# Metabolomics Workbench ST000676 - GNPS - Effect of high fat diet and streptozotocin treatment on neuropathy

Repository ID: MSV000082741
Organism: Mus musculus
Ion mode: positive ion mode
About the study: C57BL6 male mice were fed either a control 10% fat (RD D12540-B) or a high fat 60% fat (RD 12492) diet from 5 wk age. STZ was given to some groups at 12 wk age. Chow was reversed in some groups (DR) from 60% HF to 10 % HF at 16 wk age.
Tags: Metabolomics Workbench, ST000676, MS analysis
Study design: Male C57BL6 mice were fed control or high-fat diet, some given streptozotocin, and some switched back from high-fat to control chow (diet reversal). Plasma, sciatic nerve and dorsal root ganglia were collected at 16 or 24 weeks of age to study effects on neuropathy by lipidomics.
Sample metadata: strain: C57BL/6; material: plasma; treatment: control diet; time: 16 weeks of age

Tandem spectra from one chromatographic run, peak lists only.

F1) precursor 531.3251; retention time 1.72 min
518.3217 100,
459.2493 31,
485.2647 29,
531.3276 16,
519.3278 7,
104.1087 6

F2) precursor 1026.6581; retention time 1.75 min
1026.6586 100,
522.3574 22,
518.3242 19,
523.3604 17,
544.3433 14,
1013.6774 13,
1013.6371 9,
545.3444 5,
493.3496 4,
524.3598 3,
573.3699 3,
459.2494 2,
1014.6201 2,
496.3444 2,
492.3330 2,
544.3737 2,
572.3681 2,
519.3127 2,
1014.6617 1,
498.3438 1,
560.3175 1,
104.1053 1,
485.2544 1

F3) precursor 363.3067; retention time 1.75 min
195.1217 100,
363.3099 57,
328.2593 32,
281.1817 31,
281.1699 20,
89.0645 13,
345.2243 12,
133.0879 10,
346.0128 8,
133.0806 8,
346.0304 6

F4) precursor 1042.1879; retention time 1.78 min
1042.1837 100,
1018.6967 18,
1039.6763 17,
1040.6760 16,
1017.6931 15,
522.3582 12,
544.3402 10,
496.3395 4,
523.3542 3,
545.3408 3,
518.3240 3,
520.3342 2,
546.3416 2,
485.2701 1,
519.3324 1,
104.1057 1,
625.4647 1,
547.3401 1,
497.3478 1,
504.3449 1,
486.2668 1,
1039.7574 1

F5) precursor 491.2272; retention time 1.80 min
435.1686 100,
229.0031 33,
183.0410 14,
165.0315 8,
379.1074 6

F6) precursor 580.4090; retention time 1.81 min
522.3556 100,
580.4091 14,
184.0732 12,
504.3455 9

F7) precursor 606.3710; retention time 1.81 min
606.3657 100,
184.0734 17,
548.3757 16,
523.3606 7,
522.3652 1,
547.3586 1,
544.3285 1,
530.3537 1,
546.3223 1,
490.2959 1,
104.1065 1,
588.3254 1,
550.3265 1,
522.3350 1

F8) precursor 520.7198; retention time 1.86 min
184.0719 100,
502.3311 33,
104.1070 16,
461.2552 12,
496.3427 5,
518.3334 5,
503.3310 4,
125.0001 4

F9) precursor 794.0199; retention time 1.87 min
544.3366 100,
522.3547 62,
794.0148 15,
485.2613 14,
545.3433 8,
523.3596 5

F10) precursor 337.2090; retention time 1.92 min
59.0625 100,
337.2122 55,
319.1951 39,
151.0968 32,
320.2888 22,
152.1003 15,
89.0589 6,
279.0916 5

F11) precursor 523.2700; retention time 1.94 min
184.0729 100,
505.3488 59,
185.0759 28,
104.1068 22,
523.2640 14,
340.2931 6,
105.1101 6,
521.6957 5,
124.9996 5,
59.0620 4

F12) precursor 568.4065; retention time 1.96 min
510.3548 100,
568.4081 16,
184.0724 11,
492.3441 6

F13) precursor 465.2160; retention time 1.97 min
235.1468 100,
331.1474 90,
237.1644 40,
220.1233 29,
448.2428 25,
301.1439 20,
313.1364 17,
119.0865 12,
259.0120 10,
213.0500 8,
223.1507 8,
313.1545 7,
197.0743 7,
225.0577 6,
448.2188 6,
167.0667 6,
281.1182 6,
222.1382 6,
225.0722 5,
424.2546 5,
405.1737 5,
281.1034 5,
392.1650 5,
165.0465 5,
234.1307 5

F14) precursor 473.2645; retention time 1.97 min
473.2659 100,
59.0625 12,
456.2441 2,
455.3978 1,
432.3175 1,
327.2857 1,
471.7554 1

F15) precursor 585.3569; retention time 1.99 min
585.3578 100,
59.0621 10,
526.2493 8,
525.3188 5,
483.2685 5,
478.3138 5,
473.2695 4,
171.1464 4,
550.4525 3,
306.3023 3,
549.2950 3,
498.3394 3,
473.2465 3,
171.1564 2,
307.2578 2,
59.0789 2,
104.1053 2,
113.0928 1

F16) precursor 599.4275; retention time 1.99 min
526.2882 100,
319.1927 96,
219.1755 95,
512.3618 94,
510.3500 88,
184.0730 84,
470.2292 59,
511.3564 55,
470.2476 26,
581.3730 24,
531.2648 23,
435.2411 22,
493.3298 22,
539.3506 20,
179.1048 18,
532.3523 17,
163.1170 16,
308.1181 15,
104.1117 15,
569.3251 14,
185.0791 14,
59.0590 13,
531.2990 13,
510.3947 13,
512.3812 13,
301.1365 11,
337.1913 11,
146.9789 10

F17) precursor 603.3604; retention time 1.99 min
603.3518 100,
325.2161 56,
325.3553 17,
545.3494 14,
301.1436 13,
473.2669 12,
547.3644 10,
101.1073 8,
532.3313 7,
518.3130 6,
184.0696 5,
499.2252 3,
586.3547 3,
325.2932 3,
545.3715 3,
543.2204 3

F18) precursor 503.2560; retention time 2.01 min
503.2534 100,
447.1927 51,
313.1194 25,
369.1693 5,
283.1085 4,
227.0477 4,
175.0149 3,
257.0536 3,
171.1138 3,
133.0624 3,
83.0475 2

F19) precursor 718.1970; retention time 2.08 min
616.1741 100,
718.2067 22

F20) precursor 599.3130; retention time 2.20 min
599.3084 100,
531.2778 60,
119.0852 12,
397.2026 7,
69.0472 7,
219.1727 5,
263.1265 4,
411.1821 4,
111.0937 4,
470.2411 3,
307.1183 2,
133.0665 2

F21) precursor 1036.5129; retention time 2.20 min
531.2744 100,
548.3015 50,
1036.5128 45,
397.1972 6

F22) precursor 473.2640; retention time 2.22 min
473.2654 100,
59.0625 15,
353.1503 2,
413.2154 1,
377.2046 1,
413.2746 1,
295.1911 1,
432.3298 1,
413.1559 1,
453.1779 1,
420.3958 1

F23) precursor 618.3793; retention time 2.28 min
618.3777 100,
88.1124 16,
559.1703 3,
558.4414 2,
546.3480 1,
576.4593 1,
559.3055 1,
119.0831 1,
558.3497 1,
547.3745 1,
558.2849 1,
531.2664 1

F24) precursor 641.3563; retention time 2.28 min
641.3480 100,
524.3627 37,
547.3564 26,
111.0912 25,
546.3590 13,
581.3250 11,
525.3792 8,
547.3289 6,
524.3824 6,
385.1697 5,
184.0721 5,
553.2656 5,
285.2370 4,
282.0127 3,
279.1214 3,
611.3463 3,
581.2399 3,
490.2051 3,
203.1377 3,
377.2718 3,
104.1021 2,
582.2969 2

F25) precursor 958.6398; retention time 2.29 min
428.3733 100,
546.3516 24,
701.9287 8,
599.1942 7,
702.3983 7,
795.3859 6,
928.5392 6,
898.4503 6,
524.3744 5,
604.3293 4,
547.3690 4

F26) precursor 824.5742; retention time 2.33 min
824.5775 100,
546.3545 68,
465.2351 16,
487.2806 12,
568.3361 8

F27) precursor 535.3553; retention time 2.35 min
524.3726 100,
487.2800 22,
535.3565 21,
525.3770 10,
184.0734 9,
506.3589 8,
104.1065 5

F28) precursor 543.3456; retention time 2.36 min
543.3452 100,
506.3628 11,
104.1066 7,
513.8078 5,
459.2148 4,
341.3045 3,
506.2859 2,
507.3655 2,
447.2188 1,
240.0981 1,
162.9441 1,
503.2494 1,
323.2234 1,
504.7980 1,
316.9514 1,
184.0695 1,
541.6186 1,
86.0974 1,
514.3106 1,
192.9547 1,
484.2584 1,
541.6473 1,
447.2992 1,
236.9831 1,
506.3076 1

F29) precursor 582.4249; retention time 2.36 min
524.3715 100,
582.4260 14,
184.0729 11,
506.3618 9

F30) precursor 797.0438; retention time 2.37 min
546.3541 100,
524.3711 70,
797.0438 18,
487.2798 11,
547.3573 8,
525.3750 5

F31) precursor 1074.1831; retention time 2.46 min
1074.1958 100,
524.3719 5,
550.3883 4,
1070.7324 2,
546.3544 2,
525.3701 2,
551.3896 2,
1069.7207 1,
547.3537 1,
184.0729 1,
1071.7305 1,
548.3642 1,
104.1072 1,
506.3673 1

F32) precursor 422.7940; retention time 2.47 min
422.7906 100,
321.2112 60,
322.2118 56,
323.2266 34,
282.1627 29,
184.0730 24,
382.2321 17,
240.0962 12,
296.0587 8,
192.9586 7,
112.9927 6,
104.1075 6,
162.9450 6,
208.0027 5,
273.1559 4,
280.7667 4,
381.2353 4,
324.2350 4,
236.9814 4,
339.2160 3,
149.0324 3,
281.2660 3,
405.3329 3,
243.1217 3,
224.1095 2

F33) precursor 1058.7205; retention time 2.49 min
1058.7235 100,
1047.7327 59,
524.3719 15,
546.3553 9,
525.3716 5,
1048.7572 5,
1048.7203 3,
547.3528 2

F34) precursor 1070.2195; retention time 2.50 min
546.3538 100,
1070.2151 76,
547.3561 62,
487.2784 20,
488.2808 8

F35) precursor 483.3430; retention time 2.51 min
342.3085 100,
465.3185 42,
341.3048 13,
311.3139 8,
422.2740 7

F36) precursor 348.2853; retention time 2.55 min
348.2886 100,
313.2763 15,
331.0107 12,
331.2937 8,
331.2012 8,
235.1435 7,
220.1227 7,
331.2769 6,
98.9837 5,
331.1446 4,
239.2409 4,
253.0001 3,
331.2436 2,
176.9913 2,
253.1492 2,
245.2312 2,
254.9921 2,
331.1652 2,
113.0639 2,
174.9972 2,
307.2285 2,
57.0734 1,
263.2329 1,
137.1336 1,
313.2414 1,
307.2477 1,
281.2588 1,
223.1585 1

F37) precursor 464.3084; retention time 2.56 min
464.3134 100,
404.2081 35,
428.3588 28,
429.2488 20,
404.2278 19,
343.0110 17,
423.1866 13,
402.2326 11,
149.0257 8,
301.1576 7,
302.1491 6,
155.0161 5,
223.0689 5,
184.0711 4,
191.1024 3,
186.1199 1

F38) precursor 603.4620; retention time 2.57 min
321.2119 100,
603.4703 92,
542.2211 13,
543.2609 11,
542.2462 6,
59.0616 5

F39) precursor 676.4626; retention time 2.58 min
616.1788 100,
676.4548 83,
184.0724 13

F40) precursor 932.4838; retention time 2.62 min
637.3065 100,
654.3343 50,
932.4875 14,
581.2426 10

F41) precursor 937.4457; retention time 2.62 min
937.4415 100,
659.2883 92,
301.1418 38,
637.3091 4

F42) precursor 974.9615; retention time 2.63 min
637.3068 100,
974.9618 94,
659.2868 73,
654.3328 26,
638.3097 19,
660.2904 11,
581.2455 11,
655.3362 5,
639.3134 4

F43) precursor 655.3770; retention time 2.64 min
638.3082 100,
582.2462 30,
581.2442 10,
526.1848 9,
637.3066 6,
525.1816 5

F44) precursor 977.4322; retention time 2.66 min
977.4387 100,
659.2867 94,
660.2910 12

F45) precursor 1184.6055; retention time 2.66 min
531.2745 100,
1184.6029 46,
548.3006 17,
397.1995 6,
637.3067 5

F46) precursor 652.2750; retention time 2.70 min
635.2898 100,
184.0728 34

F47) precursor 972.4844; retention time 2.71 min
637.3051 100,
654.3330 41,
972.4835 32,
638.3103 18,
581.2419 11,
655.3357 6

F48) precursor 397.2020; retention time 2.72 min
397.2022 100,
119.0842 49,
263.1299 31,
315.2280 17,
133.0644 8,
135.0776 6,
207.0975 6,
199.1118 5,
113.0575 4,
173.0991 4,
379.3568 4,
145.1041 3,
107.0864 3

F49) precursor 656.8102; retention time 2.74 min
639.3111 100,
637.3060 59,
640.3139 38,
583.2477 35,
656.8126 23,
581.2438 17,
584.2545 12,
616.1765 9,
527.1814 7,
654.3436 6,
582.2495 5

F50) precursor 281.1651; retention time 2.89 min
151.0278 100,
150.0255 88,
149.0219 59,
281.1660 26,
207.0907 17,
206.0874 7,
121.0272 4

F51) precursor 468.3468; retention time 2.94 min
468.3443 100,
425.3022 14,
450.3270 10,
327.3209 4,
450.3461 2,
451.3719 2,
407.2894 2,
451.3519 2,
314.3417 2,
62.0605 1,
296.3258 1,
433.3377 1,
85.1035 1,
433.3694 1,
75.0482 1
